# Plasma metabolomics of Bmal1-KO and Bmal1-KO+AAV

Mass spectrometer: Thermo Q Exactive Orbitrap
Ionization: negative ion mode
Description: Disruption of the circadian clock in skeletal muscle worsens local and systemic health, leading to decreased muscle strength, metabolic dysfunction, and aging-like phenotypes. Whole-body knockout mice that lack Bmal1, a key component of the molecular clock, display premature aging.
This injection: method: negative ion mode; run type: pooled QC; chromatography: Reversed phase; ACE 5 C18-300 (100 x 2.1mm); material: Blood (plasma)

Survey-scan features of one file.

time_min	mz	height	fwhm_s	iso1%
0.83	105.970	1.5e5	3	-
0.83	170.871	7.0e4	10	-
0.83	215.049	7.0e4	2	-
0.83	168.028	7.0e4	3	-
0.83	308.118	6.1e4	2	-
0.83	274.031	5.3e4	2	-
0.83	194.989	4.1e4	3	-
0.83	190.904	3.9e4	7	-
0.83	276.028	3.6e4	2	-
0.83	327.149	3.2e4	1	-
0.83	131.998	2.6e4	4	-
0.83	217.979	2.2e4	3	-
0.83	88.980	1.7e5	6	-
0.83	189.858	1.5e5	3	-
0.83	291.128	8.1e4	2	-
0.83	231.023	7.8e4	2	-
0.83	307.102	7.6e4	2	-
0.83	197.902	7.2e4	8	-
0.83	179.056	6.6e4	3	-
0.83	324.092	6.5e4	2	-
0.83	215.072	5.2e4	3	-
0.83	181.917	4.2e4	2	-
0.83	90.027	4.2e4	8	-
0.83	85.982	4.0e4	5	-
0.83	302.110	3.7e4	1	-
0.83	160.912	3.3e4	6	-
0.83	141.868	3.3e4	3	-
0.83	420.218	3.2e4	1	-
0.83	414.209	2.8e4	2	-
0.83	222.984	2.7e4	3	-
0.83	439.683	2.7e4	1	-
0.83	143.865	2.7e4	3	-
0.83	196.985	2.7e4	3	-
0.83	441.681	2.4e4	1	-
0.83	292.002	2.3e4	2	-
0.83	177.905	2.2e4	1	-
0.83	236.015	2.1e4	2	-
0.83	161.989	2.0e4	3	-
0.83	124.991	2.0e4	2	-
0.83	198.038	2.0e4	1	-
0.83	121.944	1.5e5	3	-
0.83	214.033	8.2e4	2	-
0.83	132.995	8.0e4	5	-
0.83	166.924	6.9e4	9	-
0.83	148.949	6.3e4	14	-
0.83	175.085	5.0e4	3	-
0.83	224.827	4.7e4	1	-
0.83	220.041	4.5e4	2	-
0.83	102.972	3.9e4	3	-
0.83	278.115	2.9e4	2	-
0.83	163.929	2.7e4	2	-
0.83	355.192	2.6e4	2	-
0.83	191.855	2.6e4	3	-
0.83	173.067	2.0e4	1	-
0.84	237.083	6.6e4	2	-
0.84	222.829	4.9e4	2	-
0.84	268.086	4.1e4	2	-
0.84	182.896	3.2e4	9	-
0.84	157.062	2.9e4	3	-
0.84	94.980	2.8e4	2	-
0.84	349.183	2.2e4	2	-
0.84	277.973	2.1e4	2	-
0.84	296.968	2.1e4	6	-
0.84	114.002	1.7e5	2	-
0.84	229.882	1.6e5	1	-
0.84	209.833	1.6e5	7	-
0.84	231.879	1.3e5	1	14
0.84	243.091	1.1e5	2	-
0.84	259.065	9.7e4	2	-
0.84	228.885	7.1e4	1	-
0.84	184.878	6.9e4	2	-
0.84	294.089	5.0e4	3	-
0.84	191.946	4.9e4	3	-
0.84	284.060	4.7e4	3	-
0.84	265.860	4.3e4	1	-
0.84	267.856	3.5e4	1	-
0.84	299.829	2.9e4	2	31
0.84	263.852	2.8e4	3	-
0.84	266.859	2.6e4	1	-
0.84	310.062	2.5e4	2	-
0.84	213.889	2.4e4	3	-
0.84	249.889	2.0e4	1	-
0.85	129.976	1.4e5	3	-
0.85	163.847	1.1e5	7	-
0.85	219.856	5.4e4	2	-
0.85	230.882	5.3e4	2	-
0.85	225.897	4.6e4	8	-
0.85	189.870	4.4e4	11	-
0.85	247.892	2.9e4	2	-
0.85	203.844	2.8e4	7	-
0.85	264.862	2.2e4	1	-
0.85	180.899	9.2e4	9	-
0.85	148.983	2.5e4	7	-
0.85	156.967	2.0e4	8	-
0.85	141.001	2.8e4	7	-
0.85	144.942	2.4e4	8	-
0.85	199.899	2.1e4	7	-
0.87	141.038	2.8e4	9	-
0.87	247.986	2.1e4	3	-
0.87	219.864	2.1e4	3	-
0.87	253.842	1.2e5	3	-
0.87	255.839	1.1e5	3	-
0.87	154.069	3.8e4	3	-
0.87	257.836	3.3e4	2	-
0.87	170.043	3.0e4	3	-
0.88	164.999	1.6e5	7	4
0.88	149.025	1.6e5	5	-
0.88	126.905	1.1e5	3	-
0.88	161.850	1.1e5	7	-
0.88	96.010	8.7e4	7	-
0.88	154.970	6.0e4	8	-
0.88	226.969	5.8e4	7	-
0.88	201.039	5.0e4	1	-
0.88	206.984	4.5e4	5	-
0.88	222.957	4.2e4	7	-
0.88	165.844	3.2e4	7	-
0.88	269.026	2.9e4	1	-
0.88	274.971	2.9e4	6	-
0.88	138.996	2.8e4	4	-
0.88	285.000	2.6e4	5	-
0.88	210.992	2.4e4	7	-
0.88	157.863	2.2e4	7	-
0.88	148.025	2.1e4	5	-
0.88	212.929	2.1e4	6	-
0.89	150.947	2.9e4	11	-
0.89	216.940	2.8e4	8	-
0.89	207.931	1.5e5	60	-
0.89	179.936	3.3e4	42	-
0.89	232.913	3.0e4	8	-
0.90	221.842	3.3e4	6	-
0.90	265.849	2.5e4	8	-
0.90	253.826	2.0e4	7	-
0.90	235.926	9.2e4	58	-
0.90	259.815	9.0e4	7	-
0.90	105.019	2.6e4	2	-
0.90	256.821	2.2e4	7	-
0.91	219.845	6.1e4	8	-
0.91	258.818	2.1e4	7	-
0.91	111.020	2.0e4	71	-
0.91	191.055	2.2e4	3	-
0.92	239.928	2.8e4	3	-
0.92	114.056	2.4e4	3	-
0.92	267.994	2.2e4	3	-
0.92	110.975	3.2e4	3	-
0.92	259.985	2.7e4	3	-
0.93	142.996	2.7e4	3	-
0.93	238.931	2.3e4	7	-
0.93	172.830	3.7e4	6	-
0.94	75.008	1.5e5	75	-
0.94	197.939	2.7e4	68	-
0.94	145.930	2.2e4	36	-
0.94	181.989	3.5e4	4	-
0.95	170.833	5.8e4	6	-
0.95	168.836	3.5e4	7	-
0.95	213.017	2.1e4	5	-
0.95	387.113	9.3e4	3	13
0.95	341.108	4.0e4	3	-
0.96	230.955	2.6e4	8	-
0.96	243.053	2.5e4	3	-
0.96	248.997	2.3e4	3	-
0.96	321.069	2.2e4	4	-
0.96	253.081	9.7e4	3	-
0.96	377.085	9.4e4	2	14
0.96	184.093	5.2e4	3	-
0.96	143.072	4.5e4	3	-
0.96	234.056	4.2e4	3	-
0.96	237.108	3.6e4	2	-
0.96	278.003	3.5e4	3	-
0.96	300.157	3.2e4	2	-
0.96	341.164	3.0e4	2	-
0.96	202.046	2.6e4	2	-
0.96	215.032	2.2e4	4	-
0.96	122.025	2.0e4	71	-
0.97	267.169	1.1e5	2	8
0.97	273.177	1.1e5	2	-
0.97	269.055	1.1e5	3	9
0.97	159.046	7.9e4	3	-
0.97	240.002	5.7e4	3	-
0.97	233.005	5.5e4	3	-
0.97	149.017	4.9e4	3	-
0.97	134.078	4.6e4	3	-
0.97	116.071	4.4e4	2	-
0.97	357.138	4.2e4	2	-
0.97	303.145	3.6e4	2	-
0.97	183.058	3.3e4	2	-
0.97	174.002	3.0e4	3	-
0.97	224.028	2.9e4	3	-
0.97	245.094	2.7e4	3	-
0.97	217.042	2.7e4	3	-
0.97	347.109	2.6e4	3	-
0.97	202.084	2.2e4	3	-
0.97	173.029	2.2e4	2	-
0.97	347.089	1.9e4	3	-
0.97	218.020	1.7e5	3	7
0.97	316.131	1.5e5	2	9
0.97	263.038	1.1e5	3	-
0.97	142.051	1.1e5	3	7
0.97	115.070	1.0e5	3	-
0.97	228.048	9.9e4	3	11
0.97	338.113	4.4e4	2	-
0.97	259.026	3.8e4	4	-
0.97	241.013	3.3e4	3	-
0.97	221.055	2.9e4	2	-
0.97	247.061	2.9e4	3	-
0.97	253.010	2.8e4	3	-
0.97	322.139	2.5e4	2	-
0.97	343.111	2.4e4	2	-
0.97	241.998	2.0e4	3	-
0.97	161.058	2.0e4	2	-
0.98	110.970	1.0e5	74	-
0.98	250.030	7.0e4	4	11
0.98	218.058	5.7e4	3	-
0.98	244.013	3.2e4	3	-
0.98	253.029	2.8e4	3	-
0.98	130.062	2.7e4	3	-
0.98	331.025	2.5e4	4	-
0.98	88.040	2.3e4	3	-
0.98	162.982	2.7e4	71	-
0.98	337.043	2.3e4	4	-
0.99	148.028	3.0e4	3	-
0.99	343.994	3.9e4	3	17
1.00	206.972	8.8e4	71	7
1.01	182.056	7.4e4	3	-
1.01	228.959	5.4e4	67	-
1.02	205.839	4.9e4	4	-
1.02	256.954	4.4e4	21	-
1.02	257.819	2.6e4	3	-
1.02	213.017	2.4e4	3	-
1.02	300.974	2.0e4	7	-
1.03	154.918	2.6e4	9	-
1.03	119.035	2.5e4	9	-
1.04	92.006	4.2e4	3	-
1.04	261.892	2.1e4	3	-
1.07	238.931	2.2e4	8	-
1.09	164.947	7.4e4	34	-
1.10	186.929	3.0e4	32	-
1.10	72.008	2.4e4	1	-
1.10	341.042	6.4e4	3	12
1.10	172.958	2.1e4	2	-
1.10	154.974	2.0e4	1	-
1.10	171.986	2.0e4	4	-
1.10	185.094	2.0e4	1	-
1.11	365.013	3.6e4	3	-
1.11	166.018	2.9e4	3	-
1.11	149.936	2.5e4	66	-
1.11	335.023	2.4e4	3	-
1.11	154.946	2.3e4	62	-
1.11	557.084	6.6e4	2	20
1.11	114.985	5.8e4	3	5
1.11	346.987	4.4e4	3	7
1.11	305.003	4.2e4	3	-
1.11	72.008	4.1e4	3	-
1.11	366.971	3.9e4	3	-
1.11	98.955	3.4e4	29	-
1.11	357.042	3.0e4	3	-
1.11	418.987	2.3e4	3	-
1.12	134.028	8.4e4	3	4
1.12	425.004	3.9e4	3	21
1.12	579.065	3.3e4	2	20
1.12	535.101	2.4e4	2	15
1.12	351.000	5.8e4	3	14
1.12	386.996	3.5e4	3	-
1.12	169.087	3.5e4	74	-
1.12	481.056	2.2e4	3	-
1.13	174.002	5.4e4	4	-
1.13	291.083	2.1e4	14	-
1.14	196.072	9.0e4	3	8
1.15	133.014	1.1e5	3	-
1.15	89.991	7.3e4	25	-
1.16	187.942	3.7e4	63	-
1.18	150.983	1.3e5	71	-
1.18	231.931	8.5e4	63	-
1.18	86.982	3.7e4	1	-
1.18	96.011	2.2e4	1	-
1.18	171.020	4.2e4	16	14
1.19	132.868	8.8e4	19	-
1.19	136.863	3.4e4	19	-
1.20	134.865	8.8e4	19	-
1.20	201.049	3.8e4	2	-
1.20	349.119	3.7e4	2	-
1.20	270.009	2.2e4	3	-
1.20	246.029	4.7e4	3	-
1.20	420.193	3.6e4	1	21
1.20	174.030	3.4e4	2	-
1.20	89.991	8.3e4	14	-
1.20	262.001	4.9e4	3	-
1.20	168.085	2.1e4	2	-
1.21	252.046	7.3e4	2	10
1.21	230.052	2.8e4	3	-
1.21	197.963	1.2e5	9	-
1.22	164.957	3.5e4	62	-
1.22	101.980	2.4e4	8	-
1.22	131.071	2.2e4	70	-
1.23	92.006	5.0e4	11	-
1.23	264.933	2.1e4	4	-
1.24	154.973	1.5e5	4	-
1.24	384.934	9.0e4	2	-
1.24	226.978	1.1e5	2	-
1.24	146.961	6.8e4	64	-
1.24	520.909	4.8e4	2	-
1.24	172.941	2.4e4	8	-
1.25	84.990	4.1e4	45	-
1.27	103.003	2.8e4	10	-
1.27	196.010	2.1e4	3	-
1.27	170.941	5.9e4	71	-
1.28	196.072	4.9e4	3	-
1.29	158.045	5.8e4	3	-
1.30	128.959	5.4e4	62	-
1.30	117.019	4.5e4	72	-
1.30	131.035	3.1e4	72	-
1.30	116.928	3.5e4	72	-
1.30	116.035	2.7e4	35	-
1.31	224.999	9.0e4	5	8
1.31	218.982	3.0e4	6	-
1.31	100.004	7.9e4	73	-
1.31	88.003	2.9e4	72	-
1.31	148.979	2.2e4	4	-
1.32	137.024	3.2e4	73	-
1.33	146.983	5.9e4	5	-
1.33	174.002	6.1e4	5	-
1.33	201.038	5.0e4	3	5
1.33	92.006	4.4e4	5	-
1.34	72.992	5.7e4	44	-
1.34	118.998	3.3e4	7	-
1.35	116.983	3.3e4	70	-
1.35	133.014	4.2e4	4	-
1.36	105.019	4.6e4	4	-
1.36	149.009	3.1e4	4	-
1.36	100.985	4.3e4	63	-
1.36	119.035	3.3e4	3	-
1.37	312.942	2.1e4	66	-
1.38	224.065	5.6e4	3	-
1.38	130.983	5.0e4	63	-
1.38	131.082	3.0e4	2	-
1.39	157.061	3.9e4	3	-
1.39	316.947	4.8e4	52	-
1.42	310.930	3.3e4	53	-
1.42	93.007	2.3e4	5	-
1.44	92.006	4.6e4	5	-
1.48	72.992	4.8e4	3	-
1.48	146.923	2.3e4	63	-
1.49	92.006	4.7e4	2	-
1.49	89.991	7.4e4	4	-
1.50	146.046	5.9e4	4	-
1.50	240.910	2.0e4	53	-
1.51	83.036	2.1e4	38	-
1.52	127.015	2.3e4	48	-
1.52	233.021	1.4e5	3	7
1.52	206.002	1.2e5	3	6
1.52	352.005	4.7e4	3	7
1.52	232.004	2.3e4	3	-
1.52	387.063	2.0e4	2	-
1.53	319.076	1.5e5	2	13
1.53	260.057	1.0e5	3	10
1.53	278.001	9.7e4	3	9
1.53	220.939	8.4e4	65	-
1.53	293.973	4.8e4	3	13
1.53	516.108	4.4e4	2	21
1.53	619.154	3.5e4	2	23
1.53	262.023	3.5e4	3	19
1.53	413.063	3.4e4	2	-
1.53	345.988	3.1e4	4	-
1.53	419.993	2.4e4	3	-
1.53	207.051	6.1e4	74	-
1.53	246.041	2.2e4	3	-
1.54	177.040	2.4e4	18	-
1.55	92.006	5.1e4	5	-
1.55	90.027	4.5e4	32	-
1.57	72.992	4.2e4	2	-
1.59	72.992	3.9e4	1	-
1.60	102.948	4.0e4	69	-
1.62	93.007	2.4e4	19	-
1.63	72.992	4.5e4	26	-
1.64	92.006	4.7e4	3	-
1.65	129.976	5.7e4	44	5
1.65	192.928	2.2e4	62	-
1.66	92.006	5.2e4	22	-
1.66	89.991	7.2e4	12	-
1.71	159.979	4.2e4	63	-
1.73	424.919	2.0e4	52	-
1.73	119.035	1.5e5	3	5
1.74	187.022	2.8e4	3	-
1.74	89.991	7.2e4	5	-
1.75	156.975	4.2e4	64	-
1.75	168.999	2.2e4	3	-
1.76	317.073	8.1e4	3	12
1.76	227.041	4.6e4	3	-
1.77	167.038	2.0e4	3	-
1.78	193.926	2.2e4	62	-
1.78	242.943	1.1e5	62	-
1.79	175.959	3.8e4	63	-
1.81	140.986	5.2e4	64	-
1.83	258.091	3.5e4	4	-
1.83	294.068	3.0e4	4	-
1.87	146.966	4.1e4	40	-
1.88	115.003	3.2e4	4	-
1.88	92.974	2.4e4	4	-
1.89	89.991	6.9e4	7	-
1.91	89.991	6.6e4	3	-
1.93	142.996	3.4e4	46	-
